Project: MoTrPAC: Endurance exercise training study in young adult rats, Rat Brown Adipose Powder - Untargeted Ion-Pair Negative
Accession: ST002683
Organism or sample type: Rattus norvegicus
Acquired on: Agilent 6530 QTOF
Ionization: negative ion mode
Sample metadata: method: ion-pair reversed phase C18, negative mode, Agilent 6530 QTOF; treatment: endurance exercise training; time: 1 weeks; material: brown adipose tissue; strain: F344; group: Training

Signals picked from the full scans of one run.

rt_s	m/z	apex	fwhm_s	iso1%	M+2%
947	670.330	3.2e4	6	32	-
947	755.307	2.2e4	7	31	-
947	925.263	1.6e4	8	34	13
947	1010.241	1.4e4	6	32	-
948	582.378	7.5e4	6	31	8
948	840.285	2.1e4	8	33	12
949	415.307	3.2e4	5	25	-
950	952.403	3.2e4	5	47	20
951	59.014	2.2e4	9	-	-
952	389.298	1.6e4	4	-	-
953	571.854	1.4e4	22	-	-
955	305.249	6.4e4	5	22	3
956	552.351	5.5e4	6	25	-
956	574.333	2.3e4	5	30	8
957	650.265	2.7e4	5	27	7
957	283.264	2.1e4	8	23	-
957	735.243	2.0e4	4	24	-
957	820.220	1.3e4	4	32	-
958	480.310	4.4e5	5	24	5
958	565.287	5.8e4	6	26	7
959	1003.672	5.2e4	5	61	21
959	562.313	2.0e4	5	31	8
959	1088.650	1.4e4	5	58	18
960	664.380	4.3e4	6	34	9
961	585.353	1.0e6	8	30	6
961	582.378	9.7e5	6	30	7
961	1108.715	1.5e5	6	59	20
961	1105.741	4.3e4	5	58	20
961	667.355	3.5e4	7	33	9
961	1193.692	3.4e4	7	57	21
961	508.340	1.5e4	6	26	7
962	670.329	7.1e4	13	32	9
963	778.597	1.5e5	6	48	13
964	511.473	1.5e5	5	34	7
964	860.599	1.3e4	6	54	12
965	255.233	1.8e6	5	16	2
965	340.210	7.3e4	6	19	3
965	337.236	7.1e4	7	18	4
965	533.455	5.3e4	6	35	8
965	755.307	2.9e4	15	35	11
966	840.285	3.6e4	18	32	9
966	1010.240	1.9e4	12	33	10
967	925.262	2.4e4	13	32	9
971	331.264	1.6e5	5	25	4
972	281.249	1.6e6	5	19	2
972	363.252	6.5e4	7	27	4
972	804.613	2.2e4	6	47	19
973	563.505	1.3e5	5	37	8
973	366.226	8.6e4	7	21	4
973	585.486	5.6e4	5	40	9
978	464.315	2.9e4	6	29	6
981	269.248	1.7e4	6	17	-
982	571.854	1.7e4	83	-	-
984	623.349	1.8e4	6	31	12
985	445.368	1.6e4	5	27	-
986	307.264	6.1e4	6	24	4
987	470.261	2.4e4	9	34	17
987	599.367	1.6e4	8	-	-
989	486.876	1.4e4	82	-	-
989	826.787	1.4e4	82	8	-
990	656.831	1.4e4	83	8	10
990	741.809	1.4e4	82	-	-
992	978.595	4.6e4	6	66	24
992	269.249	3.0e4	6	20	-
992	915.599	2.5e4	6	63	20
998	982.991	4.1e5	5	21	4
998	980.016	1.5e5	4	21	4
1004	124.983	1.0e5	212	-	-
1005	417.322	1.6e4	5	25	-
1010	614.355	5.6e4	7	32	8
1010	551.359	4.0e4	6	29	8
1011	283.264	2.1e4	6	25	-
1016	849.533	3.0e4	62	-	-
1016	934.511	1.8e4	63	-	-
1022	923.506	1.7e4	6	46	17
1023	283.265	1.7e6	7	20	2
1023	567.536	1.2e5	6	39	8
1023	368.242	8.6e4	7	24	4
1023	365.267	7.5e4	7	22	3
1023	589.518	5.4e4	6	36	8
1023	951.897	2.6e4	9	75	36
1029	309.280	1.4e5	7	23	3
1029	1019.488	1.4e4	63	-	-
1036	923.506	3.2e4	7	49	14
1036	882.619	2.1e4	37	-	-
1038	731.624	5.6e4	42	-	-
1039	727.593	1.7e4	26	-	-
1040	763.545	1.5e4	43	-	-
1041	810.601	2.9e4	30	-	-
1041	732.624	2.3e4	42	31	-
1042	759.566	1.6e4	51	-	-
1043	765.559	5.3e4	62	-	-
1043	727.645	3.0e4	28	-	-
1044	804.639	1.3e4	48	-	-
1045	850.537	1.4e4	63	-	-
1047	761.581	5.4e4	60	-	-
1047	788.615	1.6e4	24	51	-
1047	766.562	1.5e4	62	-	-
1048	728.647	1.8e4	28	-	-
